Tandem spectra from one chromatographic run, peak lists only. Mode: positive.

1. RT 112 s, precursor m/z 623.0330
623.0313/100.0
609.0263/31.7
603.0014/27.6
586.1443/35.9
558.0199/29.0
547.9420/32.4
542.0856/44.2
540.0211/60.0
539.9911/32.4
477.9844/33.1
475.9912/58.7
469.1183/36.6
455.9983/27.6
437.9705/27.6
420.8810/30.3
413.9811/29.0
400.7422/28.3
376.1193/35.2
351.9563/35.9
331.9613/26.9
329.9552/29.0
321.2004/32.4
311.9450/31.0
249.0605/49.7
229.1805/28.3
202.9714/28.3
188.0706/30.3
177.0839/37.9

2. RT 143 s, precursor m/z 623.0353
623.0336/41.0
611.8781/41.0
580.9100/61.1
571.9951/37.9
558.0356/56.8
540.0036/100.0
507.9262/44.2
506.3729/47.4
485.8879/56.8
482.1009/53.7
478.8113/63.2
478.0002/37.9
476.0001/53.7
460.9180/56.8
458.0207/64.2
457.9739/54.7
446.8336/42.1
446.7328/61.1
443.9851/62.1
415.9609/42.1
409.3228/50.5
394.9455/65.3
393.9619/45.3
386.8693/58.9
370.9711/46.3
366.0526/70.5
349.9712/38.9
176.9119/49.5

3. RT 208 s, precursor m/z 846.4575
846.4536/100.0
828.4700/16.8
741.4146/16.5
655.3855/30.4
654.3783/32.8
634.3061/44.1
539.3586/22.8
522.2245/41.5
521.2158/43.6
511.3596/16.5
503.2203/17.6
464.2002/32.3
442.2313/19.2
440.2829/19.2
416.1818/17.6
404.1716/16.8
329.1541/16.5
327.2041/35.2
326.2646/17.1
308.1091/27.8
299.2084/20.5
272.0901/18.1
228.1465/18.9
214.1545/17.1
213.1598/38.1
203.0674/16.5
203.0394/16.5
175.0793/16.5

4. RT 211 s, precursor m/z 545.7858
545.7805/21.8
541.2622/10.6
499.2704/10.1
496.2521/16.1
446.2542/10.6
426.5028/11.7
425.2476/10.0
422.7140/11.5
388.8426/11.5
380.1198/11.4
374.0213/10.0
370.2099/11.1
363.1724/16.8
362.1715/44.1
331.2093/31.8
322.3378/10.4
263.1032/26.3
247.1451/19.8
247.0881/11.4
243.1348/11.4
235.1068/13.0
219.1495/100.0
202.1220/10.6
191.1251/12.2
136.0744/11.4
129.1009/11.5
120.0814/44.5
113.0658/10.1

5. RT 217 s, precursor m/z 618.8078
563.2346/34.8
560.2759/38.6
545.2977/32.3
510.3263/38.0
510.2924/36.1
508.7532/38.6
490.6936/39.2
477.2241/35.4
445.2052/32.3
436.7692/45.6
407.7121/43.0
383.2344/41.8
370.7035/32.9
341.1993/42.4
326.1685/34.2
298.1802/32.3
281.1483/43.0
276.1711/32.3
276.1326/60.1
273.0879/34.8
246.1485/35.4
231.1033/36.7
226.1543/35.4
221.1122/100.0
219.1488/50.6
203.0932/36.7
136.0791/35.4
121.0741/48.7

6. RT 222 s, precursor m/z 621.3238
615.2171/41.9
558.0180/45.7
540.0031/60.4
515.0343/51.2
504.3405/43.4
457.9857/58.9
455.6973/43.4
455.2180/48.8
413.9784/46.5
405.2063/100.0
397.8430/45.7
387.1994/54.2
385.1788/41.9
348.1149/52.0
287.9484/48.1
286.1360/87.6
284.7831/42.6
244.1443/52.0
242.0833/47.3
190.0605/47.3
189.1272/41.9
185.1652/45.0
185.1084/55.0
172.0756/50.4
137.9148/48.1
136.0722/46.5
112.0852/47.3
86.0974/49.6

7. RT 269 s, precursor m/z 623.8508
623.8481/13.6
622.0266/100.0
621.3954/11.7
615.3502/13.2
603.1530/15.3
598.0430/16.0
585.7067/14.6
580.3264/12.4
577.3279/13.6
561.1092/12.4
554.7332/11.7
501.8570/13.2
418.9505/11.5
413.4315/16.0
352.2698/11.5
302.1787/13.4
300.1702/26.8
291.1412/12.0
286.1600/12.4
276.9183/13.4
273.1761/16.5
272.1817/28.7
256.1561/23.7
254.1431/16.3
238.1192/13.4
203.1018/13.6
164.9337/11.5
159.0930/14.4

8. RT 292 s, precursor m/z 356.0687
340.0581/11.6
301.0461/12.7
291.0596/11.4
290.0220/12.9
288.1100/11.2
281.0215/11.4
274.1021/11.7
273.0811/11.0
273.0510/11.6
256.0566/19.5
255.1040/13.5
255.0434/28.4
253.0452/37.9
244.0447/24.4
237.0331/34.3
233.1546/17.6
225.0678/18.0
223.0085/12.1
220.0360/14.8
219.0257/30.3
217.0409/10.8
208.0650/15.5
208.0555/11.6
207.0554/100.0
193.0949/11.4
181.0757/18.8
179.0616/14.2
165.1634/12.9

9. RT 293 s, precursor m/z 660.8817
622.3733/13.8
621.3823/20.3
603.8409/11.8
550.9095/8.5
550.8116/13.4
527.3499/13.3
522.3049/14.7
507.7560/8.3
498.2959/8.6
463.9872/9.8
438.0284/8.5
414.2604/22.6
413.2560/48.6
301.2323/8.1
301.1729/29.4
300.1713/100.0
296.1951/20.6
272.1736/36.1
262.1499/8.4
208.8469/10.7
187.0840/9.1
159.1256/9.5
159.0926/10.3
141.1242/16.7
141.1042/45.4
132.0796/11.4
130.0671/8.3
86.0964/14.7

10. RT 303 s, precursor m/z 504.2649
504.2643/100.0
486.2509/12.3
470.2769/7.0
468.2363/8.7
460.2783/10.1
451.2228/9.3
448.1667/8.9
443.2736/10.5
442.2697/8.2
422.2318/8.9
399.0686/9.1
397.3907/9.4
373.7252/7.7
372.2894/8.6
321.0970/7.2
281.1694/8.2
281.1297/16.8
280.1692/7.7
279.1620/7.4
275.0457/7.2
274.1399/9.1
266.8562/8.6
209.1315/9.8
199.1494/11.8
186.1401/9.1
177.1367/8.7
140.0848/11.7
99.0508/9.4

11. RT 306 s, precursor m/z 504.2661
504.2634/100.0
502.7032/11.6
441.1252/11.8
439.6819/14.0
407.1503/17.0
404.2236/13.7
400.2331/13.7
380.8488/15.1
378.2001/11.3
365.1407/12.1
358.9417/13.7
353.1768/12.1
332.6724/14.4
330.9272/11.6
293.2103/11.8
292.2988/11.6
281.1350/12.3
279.1631/20.6
279.0359/12.1
263.0223/13.0
250.1093/13.0
247.1662/11.8
199.1298/13.5
186.9111/13.2
152.0020/14.0
136.9337/15.6
130.0671/14.0
76.9319/14.2

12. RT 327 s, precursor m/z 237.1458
226.0707/11.4
212.9143/11.4
211.9553/10.6
207.0553/11.9
196.1059/7.8
195.0917/26.0
194.0837/100.0
193.0761/66.2
192.0674/14.7
181.0740/6.0
180.0685/29.5
179.0592/27.6
169.0693/7.5
168.0731/7.9
167.0735/6.0
166.0947/6.9
160.0787/7.1
154.0627/6.4
153.0676/8.5
152.0486/6.4
151.0551/5.9
150.9892/6.9
147.0630/6.0
145.1026/7.8
119.0832/6.6
118.9228/8.4
84.9961/7.8
56.9271/9.3

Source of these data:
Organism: Pseudomonas aeruginosa
Instrument: maXis
Treatment: no bicarbonate (control)
Strain: PACF08
Title: Bicarbonate and Pseudomonas 3D
